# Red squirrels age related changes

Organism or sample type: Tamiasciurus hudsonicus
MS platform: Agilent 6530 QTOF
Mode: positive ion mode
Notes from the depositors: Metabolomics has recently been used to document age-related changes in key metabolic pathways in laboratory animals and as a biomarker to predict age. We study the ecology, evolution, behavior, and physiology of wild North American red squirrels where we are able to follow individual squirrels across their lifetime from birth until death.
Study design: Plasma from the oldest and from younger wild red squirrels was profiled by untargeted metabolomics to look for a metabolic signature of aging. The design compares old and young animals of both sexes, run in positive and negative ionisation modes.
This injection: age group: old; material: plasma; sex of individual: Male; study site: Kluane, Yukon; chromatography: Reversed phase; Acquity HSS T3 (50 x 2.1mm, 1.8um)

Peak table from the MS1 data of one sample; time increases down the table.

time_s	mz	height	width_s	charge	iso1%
1365	385.275	1.0e4	3	-	-
1365	842.550	9.9e3	4	1	54
1365	693.459	9.8e3	3	-	-
1365	263.237	9.7e3	4	-	-
1365	734.456	9.6e3	8	1	45
1365	848.563	9.3e3	4	1	56
1365	604.318	8.8e3	4	1	47
1365	860.538	8.0e3	6	1	57
1365	694.455	7.5e3	3	-	-
1365	285.222	7.0e3	2	-	-
1365	806.547	6.9e3	3	1	47
1365	844.536	6.6e3	3	1	54
1365	644.396	6.6e3	4	1	52
1365	104.107	6.0e3	4	-	-
1365	520.342	5.9e3	8	-	-
1365	822.497	5.8e3	4	1	61
1365	678.447	5.6e3	3	1	43
1365	545.364	5.4e3	4	-	-
1365	744.466	5.2e3	8	-	-
1365	532.345	5.1e3	3	-	-
1365	800.494	5.1e3	4	1	49
1365	768.467	5.0e3	3	1	51
1365	636.421	5.0e3	5	1	54
1365	696.442	4.7e3	3	-	-
1365	556.853	4.4e3	3	-	-
1365	784.483	4.3e3	3	1	44
1365	739.446	4.1e3	3	-	-
1365	664.619	3.8e3	4	1	63
1365	376.281	3.8e3	2	-	-
1365	818.526	3.7e3	2	-	-
1365	667.425	3.7e3	4	-	-
1365	566.333	3.3e3	4	-	-
1365	569.359	3.2e3	2	-	-
1365	313.273	3.1e3	3	-	-
1365	668.424	2.7e3	5	-	-
1366	648.425	1.4e4	5	1	40
1366	698.437	1.3e4	4	-	-
1366	834.568	1.2e4	4	1	53
1366	726.438	1.2e4	3	1	44
1366	688.442	1.2e4	7	1	42
1366	658.410	1.2e4	3	1	44
1366	376.172	1.0e4	4	-	-
1366	869.560	9.8e3	5	-	-
1366	556.368	9.7e3	4	-	-
1366	542.325	9.5e3	4	-	-
1366	711.447	9.4e3	4	-	-
1366	870.549	8.7e3	7	1	52
1366	700.444	8.5e3	6	-	-
1366	866.526	8.5e3	5	1	55
1366	730.453	7.9e3	4	1	44
1366	770.462	7.9e3	4	1	51
1366	309.241	7.7e3	3	-	-
1366	882.531	7.7e3	5	1	63
1366	656.398	7.3e3	4	1	43
1366	722.447	7.3e3	3	-	-
1366	826.517	6.7e3	6	-	-
1366	846.561	6.7e3	3	-	-
1366	692.450	6.3e3	5	-	-
1366	748.470	5.6e3	5	1	39
1366	898.547	5.3e3	6	1	60
1366	666.429	5.0e3	4	-	-
1366	774.489	5.0e3	11	1	45
1366	455.323	4.9e3	4	-	-
1366	890.546	4.8e3	5	1	60
1366	864.525	4.8e3	3	1	51
1366	914.558	4.6e3	6	-	-
1366	796.488	4.3e3	6	1	56
1366	629.441	4.3e3	5	-	-
1366	754.454	4.2e3	6	-	-
1366	561.479	4.1e3	2	-	-
1366	794.476	4.1e3	5	1	54
1366	788.501	4.1e3	4	-	-
1366	762.479	4.0e3	5	1	55
1366	377.171	3.9e3	3	-	-
1366	893.546	3.8e3	3	-	-
1366	804.521	3.7e3	5	-	-
1366	920.547	3.6e3	5	1	57
1366	840.532	3.6e3	7	-	-
1366	916.554	3.6e3	15	-	-
1366	729.446	3.4e3	7	-	-
1366	907.545	3.2e3	6	-	-
1366	630.375	3.0e3	5	-	-
1366	331.169	3.0e3	3	-	-
1366	588.349	2.9e3	2	-	-
1366	510.357	2.9e3	7	-	-
1366	778.464	2.9e3	5	-	-
1366	918.555	2.8e3	6	-	-
1366	934.546	2.7e3	4	-	-
1366	702.438	1.6e4	3	1	49
1366	335.168	1.6e4	5	1	23
1366	687.417	1.5e4	5	-	-
1366	362.191	1.4e4	5	1	39
1366	335.255	9.8e3	5	1	25
1366	682.419	9.0e3	3	-	-
1366	680.445	7.3e3	5	-	-
1366	303.226	6.6e3	4	-	-
1366	330.166	6.5e3	4	-	-
1366	341.164	6.2e3	5	-	-
1366	660.420	6.0e3	7	1	49
1366	294.671	4.8e3	3	-	-
1366	888.550	4.7e3	3	-	-
1366	683.436	4.7e3	3	-	-
1366	509.350	4.6e3	2	-	-
1366	467.208	4.4e3	4	-	-
1366	880.544	4.1e3	4	-	-
1366	467.312	4.0e3	2	-	-
1366	334.170	3.9e3	4	-	-
1366	684.435	3.6e3	11	-	-
1366	443.312	3.4e3	3	-	-
1366	707.453	2.9e3	8	-	-
1366	761.472	2.8e3	4	-	-
1367	756.468	8.2e3	5	1	47
1367	160.101	7.9e3	6	-	-
1367	303.229	6.8e3	4	-	-
1367	453.334	6.5e3	9	-	-
1367	434.787	5.5e3	4	-	-
1367	365.200	5.1e3	5	-	-
1367	411.252	4.9e3	3	-	-
1367	360.221	4.6e3	5	-	-
1367	631.443	4.2e3	6	-	-
1367	621.412	3.6e3	2	-	-
1367	316.230	2.7e3	5	-	-
1367	325.213	1.7e4	3	-	-
1367	389.270	1.1e4	3	-	-
1367	180.615	4.7e3	6	-	-
1367	485.356	4.3e3	2	-	-
1367	326.220	4.1e3	5	-	-
1367	639.398	3.3e3	7	-	-
1368	288.233	1.7e4	3	-	-
1368	323.257	9.1e3	3	-	-
1368	366.192	7.4e3	6	-	-
1368	457.342	1.5e4	3	-	-
1368	413.323	8.8e3	4	1	31
1368	365.263	7.6e3	6	-	-
1368	633.455	7.5e3	4	-	-
1368	722.453	7.0e3	4	-	-
1368	677.473	5.9e3	2	-	-
1368	683.447	3.5e3	5	-	-
1369	817.673	1.4e4	2	1	53
1369	501.377	9.9e3	3	1	34
1369	545.399	9.6e3	3	-	-
1369	589.428	8.2e3	3	1	38
1369	273.258	8.1e3	3	-	-
1369	519.447	6.3e3	2	-	-
1369	666.449	5.8e3	3	-	-
1369	351.690	4.0e3	3	-	-
1369	475.335	3.7e3	8	-	-
1369	367.285	2.9e3	5	-	-
1369	520.443	2.8e3	3	-	-
1369	662.430	2.8e3	3	-	-
1369	855.728	2.8e3	4	-	-
1369	530.359	1.3e4	4	1	39
1369	674.434	1.3e4	6	1	42
1369	393.299	5.0e3	6	-	-
1369	652.419	4.4e3	3	1	56
1369	766.483	3.3e3	6	-	-
1369	126.987	2.8e3	10	-	-
1370	716.452	9.9e3	6	1	46
1370	331.263	6.0e3	4	-	-
1370	252.641	6.0e3	3	-	-
1370	786.497	4.5e3	7	1	54
1370	144.967	2.7e3	4	-	-
1370	99.969	1.6e4	6	-	-
1370	140.995	1.4e4	6	-	-
1370	469.330	1.1e4	3	-	-
1370	802.518	3.5e3	4	-	-
1370	387.188	3.4e3	3	-	-
1370	428.788	3.4e3	3	-	-
1370	695.460	3.4e3	3	-	-
1370	825.514	3.4e3	3	-	-
1370	98.962	3.2e3	5	-	-
1371	288.670	1.4e4	3	2	31
1371	405.299	3.7e3	5	-	-
1371	755.441	1.8e4	2	-	-
1371	363.254	4.8e3	4	-	-
1371	497.347	4.5e3	9	-	-
1371	576.404	4.5e3	4	-	-
1372	696.425	1.6e4	6	1	43
1372	385.239	4.0e3	6	-	-
1372	598.384	3.6e3	3	-	-
1372	455.329	3.5e3	5	-	-
1372	888.562	6.9e3	17	1	56
1372	752.455	6.5e3	4	1	54
1372	608.425	4.7e3	4	-	-
1372	365.270	4.1e3	4	-	-
1372	313.171	3.2e3	4	-	-
1373	379.219	1.7e4	5	1	35
1373	822.582	1.3e4	6	1	50
1373	912.558	1.1e4	8	-	-
1373	519.358	9.9e3	3	-	-
1373	754.464	8.8e3	4	-	-
1373	662.437	8.8e3	3	1	38
1373	730.464	8.5e3	3	1	38
1373	337.230	8.4e3	3	-	-
1373	168.615	7.8e3	5	-	-
1373	760.478	7.8e3	6	1	44
1373	253.649	7.8e3	3	-	-
1373	341.202	7.8e3	4	-	-
1373	351.230	7.2e3	2	-	-
1373	274.674	7.1e3	3	2	36
1373	301.212	5.8e3	4	-	-
1373	676.447	5.4e3	4	-	-
1373	906.557	5.3e3	14	1	54
1373	402.792	5.2e3	2	-	-
1373	520.350	5.1e3	4	-	-
1373	706.456	5.1e3	6	1	51
1373	804.544	5.0e3	10	1	55
1373	914.569	4.9e3	7	-	-
1373	758.488	4.7e3	3	-	-
1373	864.548	4.6e3	5	1	57
1373	748.461	4.5e3	4	-	-
1373	780.506	4.2e3	4	-	-
1373	839.558	4.2e3	3	-	-
1373	416.228	4.2e3	4	-	-
1373	425.232	4.0e3	3	-	-
1373	929.562	3.9e3	11	-	-
1373	924.548	3.5e3	12	1	64
1373	411.244	3.3e3	4	-	-
1373	818.543	3.3e3	3	-	-
1373	936.725	3.3e3	9	-	-
1373	406.182	3.0e3	4	-	-
1373	762.502	3.0e3	3	-	-
1373	944.571	2.7e3	7	-	-
1373	810.529	1.5e4	4	-	-
1373	307.265	1.3e4	4	-	-
1373	393.220	1.0e4	4	1	27
1373	352.202	9.4e3	4	-	-
1373	363.185	9.3e3	4	1	25
1373	876.544	9.0e3	10	-	-
1373	788.530	5.9e3	10	1	60
1373	399.222	5.7e3	5	-	-
1373	900.571	5.3e3	3	-	-
1373	833.539	4.5e3	2	-	-
1373	905.557	4.1e3	10	-	-
1373	782.505	4.0e3	3	1	53
1373	820.539	3.8e3	2	-	-
1373	370.217	3.4e3	4	-	-
1373	573.409	3.3e3	4	-	-
1373	572.377	3.1e3	6	-	-
1373	794.526	2.7e3	4	-	-
1373	327.222	2.7e3	3	-	-
1374	284.295	1.8e4	3	1	21
1374	690.456	1.0e4	3	1	47
1374	306.277	9.5e3	3	-	-
1374	574.388	9.2e3	3	-	-
1374	345.213	7.3e3	5	-	-
1374	660.424	6.4e3	4	-	-
1374	523.360	6.2e3	6	-	-
1374	564.402	5.2e3	3	-	-
1374	599.397	5.2e3	4	-	-
1374	601.452	4.7e3	3	-	-
1374	575.400	3.9e3	3	-	-
1374	383.217	3.8e3	5	-	-
1374	668.441	3.1e3	4	-	-
1374	720.482	2.8e3	5	-	-
1374	793.538	2.7e3	6	-	-
1374	421.301	5.3e3	3	-	-
1374	689.473	4.3e3	4	-	-
1374	553.415	3.6e3	3	-	-
1375	820.549	3.7e3	2	-	-
1375	435.319	3.1e3	3	-	-
1375	437.776	9.0e3	4	2	59
1375	182.968	5.4e3	6	-	-
1375	446.764	4.4e3	4	-	-
1376	419.315	6.3e3	3	-	-
1376	161.607	6.8e3	2	-	-
1376	536.406	3.6e3	2	-	-
1376	85.101	2.7e3	5	-	-
1377	57.071	4.2e3	5	-	-
1377	71.086	3.5e3	4	-	-
1377	426.757	3.5e3	6	-	-
1377	483.342	2.7e3	9	-	-
1377	712.452	1.7e4	6	1	37
1377	728.460	1.7e4	3	1	37
1377	808.525	1.5e4	4	-	-
1377	874.556	1.2e4	3	1	54
1377	578.413	8.7e3	6	1	40
1377	545.385	8.2e3	5	-	-
1377	842.549	7.3e3	8	1	54
1377	768.485	5.8e3	6	-	-
1377	820.537	4.8e3	3	1	64
1377	423.315	4.5e3	5	-	-
1377	935.732	4.4e3	25	1	69
1377	918.546	4.2e3	11	-	-
1377	746.491	4.2e3	5	1	50
1377	561.385	4.1e3	6	-	-
1377	600.402	3.9e3	3	-	-
1377	558.391	3.9e3	3	-	-
1377	305.243	3.7e3	11	-	-
1377	863.703	3.7e3	13	1	82
1377	511.366	3.6e3	3	-	-
1377	817.566	3.6e3	7	-	-
1377	800.515	3.4e3	8	1	61
1377	898.758	3.4e3	8	-	-
1377	435.325	3.1e3	4	-	-
1377	646.448	3.0e3	3	-	-
1377	915.568	2.9e3	10	-	-
1377	707.472	2.8e3	3	-	-
1378	378.206	1.9e4	4	1	35
1378	283.264	1.8e4	4	-	-
1378	518.324	1.6e4	3	-	-
1378	894.552	1.6e4	4	1	55
1378	853.724	1.4e4	20	1	71
1378	839.557	1.4e4	3	-	-
1378	832.547	1.4e4	4	-	-
1378	796.513	1.3e4	4	1	50
1378	327.228	1.2e4	5	1	24
1378	910.549	1.1e4	4	1	63
1378	892.549	1.1e4	4	-	-
1378	806.552	9.7e3	7	1	55
1378	341.182	9.6e3	4	1	30
1378	826.526	9.2e3	5	1	50
1378	862.557	9.1e3	8	1	47
1378	337.183	8.7e3	5	-	-
1378	367.217	8.6e3	4	-	-
1378	869.559	8.2e3	3	-	-
1378	884.562	8.0e3	3	1	57
1378	926.553	7.7e3	4	1	57
1378	883.556	7.6e3	4	-	-
1378	726.469	7.6e3	5	1	50
1378	928.567	7.3e3	3	1	46
1378	467.209	7.1e3	6	-	-
1378	927.741	7.0e3	22	1	77
1378	904.555	6.9e3	15	1	61
1378	384.206	6.7e3	5	-	-
1378	740.458	6.7e3	5	-	-
1378	497.355	6.6e3	6	-	-
1378	756.481	6.5e3	3	1	44
1378	614.437	6.5e3	3	-	-
1378	875.711	6.2e3	16	-	-
1378	742.471	6.2e3	6	1	51
1378	861.559	6.1e3	3	-	-
1378	410.213	5.7e3	3	-	-
1378	451.242	5.6e3	3	-	-
1378	913.561	5.6e3	15	-	-
1378	824.535	5.6e3	8	1	53
1378	519.342	5.5e3	3	-	-
1378	908.545	5.5e3	4	1	64
1378	890.572	5.5e3	10	-	-
1378	542.324	5.4e3	3	-	-
1378	774.515	5.3e3	6	1	61
1378	900.562	5.2e3	6	-	-
1378	672.425	5.2e3	2	-	-
1378	769.481	5.1e3	3	-	-
1378	334.279	4.9e3	4	-	-
1378	615.449	4.9e3	5	-	-
1378	920.559	4.8e3	12	1	57
1378	818.556	4.8e3	5	1	57
1378	559.411	4.8e3	3	-	-
1378	625.445	4.7e3	4	-	-
1378	896.740	4.6e3	4	-	-
1378	432.198	4.4e3	4	-	-
1378	770.488	4.2e3	4	-	-
1378	720.477	4.2e3	5	1	49
1378	748.463	4.2e3	3	-	-
1378	758.506	4.2e3	5	-	-
1378	613.434	4.1e3	15	-	-
1378	702.509	4.0e3	4	-	-
1378	895.737	3.9e3	9	-	-
1378	867.557	3.9e3	6	-	-
1378	548.371	3.8e3	3	-	-
1378	682.435	3.7e3	4	-	-
1378	794.513	3.6e3	4	1	61
1378	924.567	3.6e3	4	-	-
1378	549.381	3.4e3	3	-	-
1378	520.345	3.3e3	5	-	-
1378	782.527	3.3e3	4	-	-
1378	891.561	3.2e3	3	-	-
1378	907.562	3.1e3	12	-	-
1378	936.553	3.1e3	16	-	-
1378	802.529	3.0e3	8	1	63
1378	934.551	3.0e3	11	-	-
1378	687.480	2.9e3	2	-	-
1378	874.766	2.8e3	5	-	-
1378	346.260	2.8e3	4	-	-
1378	938.546	2.8e3	5	-	-
1378	921.743	2.8e3	14	1	88
1378	908.769	2.8e3	19	-	-
1378	906.749	2.7e3	18	-	-
1378	876.545	1.6e4	4	1	52
1378	337.269	1.1e4	4	1	26
1378	625.587	8.5e3	3	1	49
1378	368.208	6.6e3	5	-	-
1378	471.361	6.2e3	3	-	-
1378	716.464	6.1e3	3	-	-
1378	902.547	6.0e3	5	1	66
1378	427.334	4.5e3	3	-	-
1378	515.390	3.9e3	2	-	-
1378	405.237	3.0e3	4	-	-
1379	365.272	7.7e3	3	-	-
1379	792.555	5.6e3	5	-	-
1379	704.478	5.0e3	4	-	-
1379	437.308	3.8e3	3	-	-
1379	425.749	5.6e3	6	2	55
1379	181.622	4.0e3	5	-	-
1379	643.422	3.9e3	6	1	62
1380	349.273	6.0e3	5	-	-
1380	333.286	4.4e3	2	-	-
1380	295.678	4.1e3	3	-	-
1380	833.563	3.3e3	5	-	-
